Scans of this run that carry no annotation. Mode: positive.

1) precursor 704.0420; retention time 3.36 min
427.842 ... 26; 429.840 ... 48; 431.839 ... 43; 433.842 ... 14; 546.828 ... 6; 602.022 ... 6; 644.010 ... 100; 645.011 ... 9; 646.012 ... 7; 704.046 ... 11

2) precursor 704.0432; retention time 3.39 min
348.922 ... 17; 350.920 ... 14; 352.920 ... 10; 427.842 ... 31; 429.841 ... 100; 431.838 ... 69; 433.839 ... 18; 644.007 ... 90; 645.018 ... 16; 704.040 ... 24

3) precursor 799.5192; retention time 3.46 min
114.102 ... 100; 188.035 ... 33; 205.061 ... 80; 374.179 ... 14; 496.261 ... 18; 559.328 ... 41; 767.491 ... 80; 768.495 ... 50; 769.495 ... 16; 799.519 ... 64

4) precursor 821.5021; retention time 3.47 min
279.104 ... 1; 644.016 ... 1; 668.908 ... 1; 821.501 ... 100

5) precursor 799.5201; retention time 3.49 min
114.101 ... 100; 188.034 ... 42; 205.061 ... 83; 374.181 ... 14; 496.259 ... 14; 559.329 ... 37; 560.331 ... 14; 767.496 ... 57; 768.497 ... 42; 799.519 ... 45

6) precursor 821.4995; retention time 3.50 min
90.947 ... 5; 300.048 ... 4; 428.094 ... 4; 506.948 ... 4; 622.003 ... 5; 705.990 ... 4; 821.504 ... 100

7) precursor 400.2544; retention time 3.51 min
114.101 ... 100; 115.935 ... 21; 138.068 ... 19; 154.101 ... 16; 170.098 ... 46; 186.131 ... 11; 188.033 ... 76; 189.036 ... 10; 205.062 ... 18; 206.911 ... 7

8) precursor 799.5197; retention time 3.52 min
114.101 ... 100; 154.102 ... 14; 188.034 ... 33; 205.060 ... 38; 206.065 ... 15; 559.328 ... 29; 767.499 ... 67; 768.499 ... 54; 769.497 ... 15; 799.519 ... 42

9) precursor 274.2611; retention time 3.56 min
73.993 ... 7; 86.067 ... 82; 88.046 ... 8; 102.064 ... 3; 106.059 ... 9; 130.062 ... 11; 175.124 ... 30; 230.229 ... 5; 256.250 ... 26; 274.260 ... 100

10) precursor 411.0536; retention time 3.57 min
109.038 ... 54; 119.023 ... 27; 135.057 ... 31; 153.067 ... 18; 167.084 ... 15; 269.101 ... 100; 349.029 ... 38; 351.033 ... 36; 409.054 ... 70; 411.054 ... 100

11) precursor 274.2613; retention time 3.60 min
84.930 ... 9; 86.067 ... 9; 88.048 ... 7; 99.958 ... 5; 130.063 ... 4; 170.936 ... 4; 206.961 ... 5; 230.233 ... 4; 256.248 ... 24; 274.260 ... 100

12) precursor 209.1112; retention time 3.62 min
84.931 ... 5; 91.025 ... 4; 103.026 ... 20; 120.055 ... 100; 121.059 ... 12

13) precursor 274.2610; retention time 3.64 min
58.931 ... 4; 84.930 ... 5; 88.047 ... 8; 99.958 ... 8; 102.063 ... 4; 106.061 ... 13; 176.919 ... 5; 256.249 ... 18; 257.255 ... 6; 274.261 ... 100

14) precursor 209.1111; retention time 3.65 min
84.933 ... 10; 93.043 ... 7; 102.024 ... 6; 102.945 ... 7; 103.028 ... 19; 120.055 ... 100; 172.006 ... 5

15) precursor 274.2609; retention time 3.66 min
84.931 ... 2; 88.048 ... 4; 99.959 ... 14; 102.064 ... 6; 102.943 ... 3; 106.059 ... 9; 136.952 ... 3; 230.235 ... 6; 256.250 ... 19; 274.261 ... 100

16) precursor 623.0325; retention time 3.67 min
393.964 ... 21; 413.972 ... 14; 415.966 ... 13; 455.982 ... 17; 475.990 ... 19; 477.986 ... 32; 540.004 ... 90; 541.006 ... 10; 558.015 ... 27; 623.032 ... 100

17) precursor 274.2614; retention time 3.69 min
84.929 ... 3; 88.047 ... 10; 102.064 ... 6; 106.060 ... 9; 188.949 ... 2; 250.928 ... 2; 254.236 ... 3; 256.249 ... 21; 257.256 ... 6; 274.261 ... 100

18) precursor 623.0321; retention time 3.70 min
393.963 ... 20; 413.970 ... 13; 415.967 ... 12; 455.983 ... 18; 475.989 ... 21; 477.985 ... 33; 540.004 ... 90; 541.006 ... 11; 558.014 ... 29; 623.032 ... 100

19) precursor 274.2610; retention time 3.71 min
84.929 ... 3; 88.046 ... 8; 102.064 ... 3; 106.059 ... 10; 136.950 ... 5; 158.906 ... 3; 230.231 ... 5; 256.249 ... 18; 257.253 ... 6; 274.261 ... 100

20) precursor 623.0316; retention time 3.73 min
331.943 ... 9; 393.964 ... 18; 413.970 ... 11; 415.965 ... 10; 455.982 ... 15; 475.989 ... 17; 477.985 ... 33; 540.004 ... 79; 558.016 ... 27; 623.032 ... 100

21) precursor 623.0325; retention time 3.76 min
331.944 ... 10; 393.963 ... 19; 413.971 ... 12; 415.966 ... 11; 455.982 ... 15; 475.989 ... 18; 477.985 ... 34; 540.004 ... 81; 558.015 ... 27; 623.032 ... 100

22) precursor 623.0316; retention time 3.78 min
393.964 ... 20; 413.970 ... 13; 415.966 ... 11; 455.983 ... 17; 475.990 ... 21; 477.985 ... 35; 540.004 ... 87; 541.006 ... 11; 558.015 ... 26; 623.032 ... 100

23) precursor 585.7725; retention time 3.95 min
140.084 ... 26; 150.070 ... 28; 168.081 ... 30; 215.099 ... 17; 417.205 ... 17; 506.225 ... 100; 506.726 ... 63; 507.231 ... 31; 558.017 ... 15; 585.769 ... 26

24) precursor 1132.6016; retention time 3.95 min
150.068 ... 26; 215.122 ... 17; 243.099 ... 44; 412.236 ... 21; 420.185 ... 100; 421.190 ... 22; 578.319 ... 17; 1114.596 ... 33; 1115.583 ... 14; 1116.604 ... 13

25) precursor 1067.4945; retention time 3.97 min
181.115 ... 23; 209.111 ... 59; 336.183 ... 99; 354.193 ... 100; 464.113 ... 87; 465.117 ... 25; 466.111 ... 83; 467.113 ... 22; 467.283 ... 90; 468.285 ... 32

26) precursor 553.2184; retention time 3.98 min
227.990 ... 20; 229.982 ... 35; 296.133 ... 15; 352.044 ... 14; 354.045 ... 14; 375.180 ... 19; 493.674 ... 10; 531.708 ... 14; 535.254 ... 13; 553.217 ... 100

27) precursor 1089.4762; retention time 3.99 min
227.984 ... 10; 229.982 ... 6; 243.097 ... 12; 339.191 ... 5; 408.856 ... 5; 500.089 ... 8; 706.633 ... 5; 1046.499 ... 5; 1087.478 ... 86; 1089.479 ... 100

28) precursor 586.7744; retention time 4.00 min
140.084 ... 100; 168.082 ... 88; 170.076 ... 18; 184.034 ... 25; 215.102 ... 30; 243.098 ... 24; 251.125 ... 19; 334.167 ... 22; 417.208 ... 40; 436.238 ... 29

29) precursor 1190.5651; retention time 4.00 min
140.083 ... 24; 168.081 ... 65; 243.098 ... 28; 334.166 ... 26; 436.239 ... 100; 454.148 ... 54; 602.318 ... 34; 1172.551 ... 51; 1173.559 ... 35; 1174.553 ... 27

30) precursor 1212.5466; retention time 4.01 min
522.197 ... 3; 614.756 ... 4; 615.259 ... 3; 615.758 ... 4; 616.255 ... 2; 1027.439 ... 16; 1028.450 ... 7; 1029.443 ... 7; 1030.446 ... 3; 1212.546 ... 100

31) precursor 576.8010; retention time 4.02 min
136.088 ... 23; 140.083 ... 100; 142.063 ... 38; 150.069 ... 55; 168.081 ... 82; 215.102 ... 35; 251.123 ... 27; 308.149 ... 21; 334.165 ... 45; 436.233 ... 22

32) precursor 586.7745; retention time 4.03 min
140.084 ... 100; 168.081 ... 82; 170.076 ... 19; 184.033 ... 32; 215.101 ... 33; 243.098 ... 18; 251.125 ... 16; 334.168 ... 17; 417.207 ... 35; 436.238 ... 21

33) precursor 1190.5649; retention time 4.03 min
140.083 ... 25; 168.081 ... 63; 243.097 ... 25; 334.166 ... 31; 436.239 ... 100; 454.148 ... 49; 602.319 ... 30; 1172.552 ... 60; 1173.555 ... 41; 1174.552 ... 31

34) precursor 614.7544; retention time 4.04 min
140.083 ... 10; 168.081 ... 9; 184.033 ... 13; 463.656 ... 9; 522.199 ... 100; 522.700 ... 61; 523.198 ... 53; 523.699 ... 26; 524.201 ... 11; 614.754 ... 33

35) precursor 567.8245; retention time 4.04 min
136.088 ... 17; 140.084 ... 100; 150.069 ... 53; 168.081 ... 91; 181.113 ... 32; 334.166 ... 55; 352.176 ... 18; 436.238 ... 20; 465.284 ... 21; 565.370 ... 37

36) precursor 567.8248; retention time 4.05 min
136.088 ... 17; 140.084 ... 100; 150.069 ... 60; 168.081 ... 91; 181.115 ... 29; 334.166 ... 72; 335.170 ... 16; 436.239 ... 17; 465.282 ... 23; 565.370 ... 18

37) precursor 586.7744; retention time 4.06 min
70.033 ... 14; 140.083 ... 100; 150.070 ... 23; 168.081 ... 87; 170.076 ... 15; 184.033 ... 19; 215.100 ... 27; 417.206 ... 25; 436.238 ... 20; 564.822 ... 17

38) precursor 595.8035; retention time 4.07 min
140.084 ... 5; 150.069 ... 7; 168.082 ... 5; 274.131 ... 5; 444.707 ... 4; 503.249 ... 100; 503.751 ... 61; 504.251 ... 19; 504.752 ... 5; 595.804 ... 20

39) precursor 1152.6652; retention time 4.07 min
168.081 ... 71; 334.166 ... 100; 386.200 ... 48; 436.238 ... 97; 437.243 ... 26; 519.279 ... 37; 632.366 ... 60; 699.410 ... 36; 1134.653 ... 39; 1135.657 ... 26

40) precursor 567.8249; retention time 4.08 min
70.033 ... 15; 136.088 ... 16; 140.084 ... 100; 150.069 ... 56; 168.081 ... 93; 181.114 ... 29; 186.094 ... 15; 251.125 ... 15; 334.166 ... 64; 465.282 ... 21

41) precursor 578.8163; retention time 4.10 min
136.088 ... 15; 140.083 ... 100; 150.069 ... 65; 168.081 ... 80; 181.113 ... 22; 186.093 ... 15; 334.166 ... 58; 415.748 ... 16; 436.239 ... 18; 465.282 ... 25

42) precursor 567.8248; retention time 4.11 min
136.088 ... 18; 140.083 ... 100; 150.069 ... 57; 168.081 ... 91; 181.114 ... 29; 186.093 ... 15; 186.130 ... 16; 334.166 ... 65; 352.178 ... 16; 465.282 ... 18

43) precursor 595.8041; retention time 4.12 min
150.068 ... 8; 274.131 ... 5; 503.249 ... 100; 503.751 ... 58; 504.252 ... 17; 504.752 ... 6; 595.803 ... 20

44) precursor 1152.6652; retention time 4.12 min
140.084 ... 23; 168.081 ... 66; 334.166 ... 100; 386.201 ... 45; 436.238 ... 85; 437.242 ... 22; 519.279 ... 36; 632.365 ... 50; 699.409 ... 30; 1134.655 ... 33

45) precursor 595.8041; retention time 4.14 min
150.069 ... 10; 274.131 ... 7; 444.707 ... 5; 503.249 ... 100; 503.750 ... 57; 504.252 ... 18; 504.751 ... 4; 595.806 ... 16

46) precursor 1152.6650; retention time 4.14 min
140.084 ... 26; 168.081 ... 60; 334.166 ... 100; 386.200 ... 38; 436.239 ... 80; 519.278 ... 30; 632.367 ... 42; 699.410 ... 27; 1134.651 ... 28; 1135.658 ... 28

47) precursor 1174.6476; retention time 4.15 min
168.083 ... 5; 209.110 ... 1; 334.170 ... 2; 436.235 ... 2; 595.815 ... 1; 660.759 ... 1; 989.542 ... 13; 990.546 ... 6; 991.540 ... 2; 1174.646 ... 100

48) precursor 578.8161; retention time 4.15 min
70.032 ... 17; 140.084 ... 84; 150.068 ... 60; 168.082 ... 100; 181.114 ... 28; 186.095 ... 16; 334.166 ... 70; 415.750 ... 19; 465.286 ... 31; 559.323 ... 15

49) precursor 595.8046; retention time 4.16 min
140.083 ... 9; 150.070 ... 9; 168.084 ... 5; 274.134 ... 7; 503.249 ... 100; 503.750 ... 70; 504.253 ... 22; 504.750 ... 4; 505.243 ... 4; 595.801 ... 19

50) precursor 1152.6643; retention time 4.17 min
168.082 ... 56; 334.166 ... 100; 386.199 ... 59; 436.242 ... 83; 437.245 ... 22; 519.283 ... 34; 632.367 ... 63; 633.371 ... 23; 699.410 ... 31; 1134.656 ... 28

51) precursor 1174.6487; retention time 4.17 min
168.081 ... 3; 989.537 ... 11; 990.545 ... 8; 991.546 ... 3; 1174.644 ... 100

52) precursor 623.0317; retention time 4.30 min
393.963 ... 19; 413.972 ... 12; 415.966 ... 11; 455.982 ... 13; 475.990 ... 18; 477.985 ... 29; 540.004 ... 87; 541.008 ... 10; 558.015 ... 31; 623.031 ... 100

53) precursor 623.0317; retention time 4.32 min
331.944 ... 9; 393.964 ... 18; 413.970 ... 10; 415.966 ... 10; 455.982 ... 16; 475.990 ... 17; 477.986 ... 29; 540.004 ... 80; 558.015 ... 27; 623.031 ... 100

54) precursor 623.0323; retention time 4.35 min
393.964 ... 19; 413.971 ... 11; 415.967 ... 11; 455.983 ... 18; 475.989 ... 18; 477.985 ... 33; 540.004 ... 81; 541.007 ... 10; 558.015 ... 28; 623.031 ... 100

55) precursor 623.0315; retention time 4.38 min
331.944 ... 11; 393.963 ... 17; 413.969 ... 11; 415.965 ... 12; 455.982 ... 16; 475.989 ... 17; 477.984 ... 31; 540.004 ... 82; 558.015 ... 25; 623.032 ... 100

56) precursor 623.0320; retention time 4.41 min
393.964 ... 19; 413.971 ... 12; 415.966 ... 11; 455.982 ... 18; 475.990 ... 21; 477.985 ... 33; 540.004 ... 84; 541.007 ... 11; 558.015 ... 30; 623.031 ... 100

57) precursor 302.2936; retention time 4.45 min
84.929 ... 9; 106.059 ... 16; 107.058 ... 9; 130.977 ... 11; 148.991 ... 11; 159.094 ... 6; 171.094 ... 6; 187.094 ... 7; 284.284 ... 12; 302.294 ... 100

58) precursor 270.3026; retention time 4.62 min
102.100 ... 2; 121.080 ... 1; 184.186 ... 3; 186.203 ... 29; 187.208 ... 7; 216.916 ... 2; 270.303 ... 100

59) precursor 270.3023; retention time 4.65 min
102.101 ... 3; 184.189 ... 4; 186.203 ... 30; 187.207 ... 3; 270.302 ... 100

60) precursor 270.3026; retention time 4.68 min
102.100 ... 3; 114.102 ... 1; 184.186 ... 2; 186.202 ... 32; 187.205 ... 4; 270.302 ... 100

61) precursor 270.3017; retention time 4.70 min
85.070 ... 1; 102.099 ... 4; 105.044 ... 1; 114.892 ... 2; 174.878 ... 1; 176.924 ... 1; 184.186 ... 5; 186.203 ... 27; 187.206 ... 4; 270.302 ... 100

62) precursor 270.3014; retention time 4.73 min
84.930 ... 4; 102.100 ... 5; 119.066 ... 2; 130.976 ... 3; 148.062 ... 2; 154.994 ... 2; 157.875 ... 2; 184.184 ... 2; 186.202 ... 30; 270.302 ... 100

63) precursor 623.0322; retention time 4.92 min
331.943 ... 9; 393.964 ... 19; 413.970 ... 11; 415.967 ... 11; 455.982 ... 15; 475.989 ... 17; 477.986 ... 32; 540.004 ... 82; 558.015 ... 25; 623.031 ... 100

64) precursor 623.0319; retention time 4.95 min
331.943 ... 11; 393.963 ... 19; 413.971 ... 11; 415.966 ... 12; 455.983 ... 16; 475.989 ... 17; 477.985 ... 29; 540.004 ... 82; 558.016 ... 26; 623.032 ... 100

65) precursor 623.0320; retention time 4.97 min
331.944 ... 12; 393.963 ... 19; 413.970 ... 12; 415.966 ... 11; 455.983 ... 15; 475.989 ... 17; 477.985 ... 31; 540.004 ... 84; 558.014 ... 24; 623.031 ... 100

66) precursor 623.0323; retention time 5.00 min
393.964 ... 17; 413.970 ... 10; 415.967 ... 11; 455.981 ... 16; 475.989 ... 19; 477.985 ... 31; 540.004 ... 81; 541.006 ... 11; 558.015 ... 26; 623.032 ... 100

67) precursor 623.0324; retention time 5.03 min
331.943 ... 11; 393.964 ... 19; 413.971 ... 12; 415.968 ... 11; 455.984 ... 15; 475.991 ... 20; 477.986 ... 35; 540.004 ... 89; 558.014 ... 29; 623.032 ... 100

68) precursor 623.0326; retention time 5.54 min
393.964 ... 18; 413.972 ... 12; 415.967 ... 12; 455.982 ... 17; 475.991 ... 19; 477.985 ... 31; 540.004 ... 81; 541.007 ... 10; 558.016 ... 28; 623.032 ... 100

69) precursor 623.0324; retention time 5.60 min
331.945 ... 9; 393.963 ... 17; 413.970 ... 11; 455.983 ... 14; 475.991 ... 17; 477.986 ... 29; 540.004 ... 75; 541.007 ... 10; 558.015 ... 27; 623.032 ... 100

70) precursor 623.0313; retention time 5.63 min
393.963 ... 19; 413.970 ... 12; 415.966 ... 11; 455.983 ... 17; 475.990 ... 21; 477.985 ... 34; 540.004 ... 80; 541.006 ... 9; 558.014 ... 28; 623.031 ... 100

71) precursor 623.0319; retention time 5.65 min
393.963 ... 18; 413.971 ... 13; 415.966 ... 12; 455.984 ... 17; 475.990 ... 21; 477.986 ... 33; 540.004 ... 85; 541.007 ... 11; 558.016 ... 30; 623.032 ... 100

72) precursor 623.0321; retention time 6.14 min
331.944 ... 11; 393.964 ... 18; 413.971 ... 11; 415.966 ... 11; 455.983 ... 15; 475.989 ... 16; 477.985 ... 32; 540.004 ... 79; 558.015 ... 26; 623.032 ... 100

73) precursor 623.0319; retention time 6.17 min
393.964 ... 18; 413.969 ... 10; 415.966 ... 10; 455.982 ... 14; 475.989 ... 17; 477.985 ... 31; 540.004 ... 82; 541.007 ... 10; 558.016 ... 26; 623.031 ... 100

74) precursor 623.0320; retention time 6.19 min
393.964 ... 17; 413.971 ... 12; 415.965 ... 11; 455.983 ... 14; 475.990 ... 16; 477.985 ... 34; 540.004 ... 84; 541.006 ... 10; 558.015 ... 27; 623.032 ... 100

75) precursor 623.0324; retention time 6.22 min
393.964 ... 20; 413.971 ... 12; 415.965 ... 13; 455.982 ... 17; 475.989 ... 18; 477.985 ... 33; 540.004 ... 87; 541.006 ... 9; 558.016 ... 29; 623.032 ... 100

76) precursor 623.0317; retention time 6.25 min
331.944 ... 11; 393.964 ... 20; 413.971 ... 13; 415.966 ... 11; 455.983 ... 17; 475.991 ... 19; 477.986 ... 34; 540.004 ... 81; 558.015 ... 26; 623.032 ... 100

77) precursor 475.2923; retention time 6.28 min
157.063 ... 6; 200.941 ... 8; 251.034 ... 100; 252.030 ... 9; 274.906 ... 6; 307.096 ... 87; 363.163 ... 85; 364.165 ... 14; 365.162 ... 8; 420.218 ... 7

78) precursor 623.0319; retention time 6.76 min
331.943 ... 11; 393.963 ... 18; 413.970 ... 12; 415.966 ... 10; 455.984 ... 14; 475.990 ... 16; 477.986 ... 29; 540.004 ... 76; 558.015 ... 24; 623.031 ... 100

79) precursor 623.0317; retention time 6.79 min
393.963 ... 17; 413.971 ... 11; 415.967 ... 12; 455.983 ... 13; 475.989 ... 18; 477.985 ... 31; 540.004 ... 81; 541.008 ... 9; 558.015 ... 24; 623.032 ... 100

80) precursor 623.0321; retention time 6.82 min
331.945 ... 9; 393.965 ... 17; 413.971 ... 9; 415.965 ... 10; 455.982 ... 14; 475.990 ... 16; 477.986 ... 28; 540.004 ... 77; 558.016 ... 25; 623.032 ... 100

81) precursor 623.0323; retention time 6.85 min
331.945 ... 10; 393.963 ... 19; 413.971 ... 13; 415.967 ... 12; 455.984 ... 17; 475.988 ... 19; 477.985 ... 32; 540.004 ... 89; 558.015 ... 28; 623.032 ... 100

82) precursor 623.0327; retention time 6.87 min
331.944 ... 11; 393.964 ... 17; 413.972 ... 11; 415.966 ... 11; 455.984 ... 16; 475.990 ... 19; 477.985 ... 31; 540.004 ... 79; 558.015 ... 27; 623.032 ... 100

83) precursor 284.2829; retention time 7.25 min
80.918 ... 8; 88.046 ... 10; 97.076 ... 4; 102.063 ... 4; 133.950 ... 4; 182.047 ... 3; 240.253 ... 12; 284.282 ... 100

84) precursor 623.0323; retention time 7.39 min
331.944 ... 10; 393.964 ... 19; 413.971 ... 12; 415.967 ... 12; 455.982 ... 16; 475.989 ... 22; 477.985 ... 33; 540.004 ... 86; 558.015 ... 30; 623.032 ... 100

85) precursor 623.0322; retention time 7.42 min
331.943 ... 11; 393.964 ... 22; 413.971 ... 14; 415.967 ... 12; 455.982 ... 20; 475.989 ... 21; 477.986 ... 33; 540.004 ... 87; 558.015 ... 30; 623.033 ... 100

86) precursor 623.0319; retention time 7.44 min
331.943 ... 10; 393.963 ... 18; 413.970 ... 13; 415.966 ... 11; 455.984 ... 17; 475.989 ... 18; 477.986 ... 33; 540.004 ... 85; 558.015 ... 28; 623.032 ... 100

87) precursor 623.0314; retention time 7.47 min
393.964 ... 18; 413.970 ... 13; 415.967 ... 10; 455.983 ... 16; 475.988 ... 18; 477.986 ... 32; 540.004 ... 82; 541.007 ... 11; 558.015 ... 27; 623.032 ... 100

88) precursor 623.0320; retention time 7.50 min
393.963 ... 22; 413.971 ... 14; 415.966 ... 14; 455.983 ... 16; 475.990 ... 24; 477.985 ... 33; 540.004 ... 86; 541.007 ... 11; 558.016 ... 31; 623.032 ... 100

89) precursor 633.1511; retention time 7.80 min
158.942 ... 2; 184.869 ... 4; 223.049 ... 2; 226.862 ... 3; 226.936 ... 3; 284.799 ... 2; 294.854 ... 2; 346.781 ... 2; 357.053 ... 2; 633.151 ... 100

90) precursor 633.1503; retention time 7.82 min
162.885 ... 1; 184.870 ... 1; 282.044 ... 1; 284.999 ... 1; 344.783 ... 1; 355.059 ... 1; 356.061 ... 1; 357.060 ... 1; 373.091 ... 1; 633.150 ... 100

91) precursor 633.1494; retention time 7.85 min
158.938 ... 2; 184.870 ... 8; 226.936 ... 3; 252.857 ... 2; 284.800 ... 3; 294.851 ... 4; 320.780 ... 2; 357.068 ... 3; 359.059 ... 2; 633.150 ... 100

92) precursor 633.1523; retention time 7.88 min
158.943 ... 7; 184.868 ... 22; 185.872 ... 3; 205.060 ... 3; 226.935 ... 3; 294.851 ... 4; 362.854 ... 3; 633.153 ... 100

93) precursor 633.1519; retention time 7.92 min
140.047 ... 7; 184.869 ... 22; 284.803 ... 10; 415.216 ... 6; 633.151 ... 100

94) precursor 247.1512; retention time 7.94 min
124.062 ... 100; 125.066 ... 10; 145.941 ... 5; 148.067 ... 15; 160.065 ... 6; 165.090 ... 9

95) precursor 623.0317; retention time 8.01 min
331.944 ... 11; 393.963 ... 19; 413.971 ... 11; 415.967 ... 12; 455.981 ... 17; 475.989 ... 19; 477.987 ... 31; 540.004 ... 91; 558.016 ... 30; 623.032 ... 100

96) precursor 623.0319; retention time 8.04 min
393.964 ... 15; 413.970 ... 9; 415.967 ... 10; 455.983 ... 14; 475.990 ... 15; 477.986 ... 29; 540.004 ... 77; 541.007 ... 11; 558.015 ... 23; 623.032 ... 100

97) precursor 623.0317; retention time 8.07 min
331.944 ... 10; 393.964 ... 19; 413.970 ... 11; 455.983 ... 16; 475.989 ... 18; 477.986 ... 31; 540.003 ... 80; 541.007 ... 11; 558.016 ... 28; 623.032 ... 100

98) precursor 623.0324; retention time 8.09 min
393.964 ... 19; 413.971 ... 12; 415.967 ... 11; 455.983 ... 15; 475.989 ... 17; 477.986 ... 29; 540.004 ... 89; 541.006 ... 9; 558.016 ... 27; 623.032 ... 100

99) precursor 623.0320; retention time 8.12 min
393.963 ... 19; 413.970 ... 13; 415.967 ... 11; 455.982 ... 19; 475.989 ... 19; 477.986 ... 32; 540.004 ... 85; 541.007 ... 11; 558.014 ... 30; 623.032 ... 100

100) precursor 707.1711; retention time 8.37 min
184.870 ... 1; 200.935 ... 1; 284.799 ... 1; 286.990 ... 1; 346.775 ... 1; 355.059 ... 1; 356.060 ... 1; 357.063 ... 1; 361.022 ... 1; 707.171 ... 100

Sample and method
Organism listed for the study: Rivulariaceae
Instrument: maXis
Method: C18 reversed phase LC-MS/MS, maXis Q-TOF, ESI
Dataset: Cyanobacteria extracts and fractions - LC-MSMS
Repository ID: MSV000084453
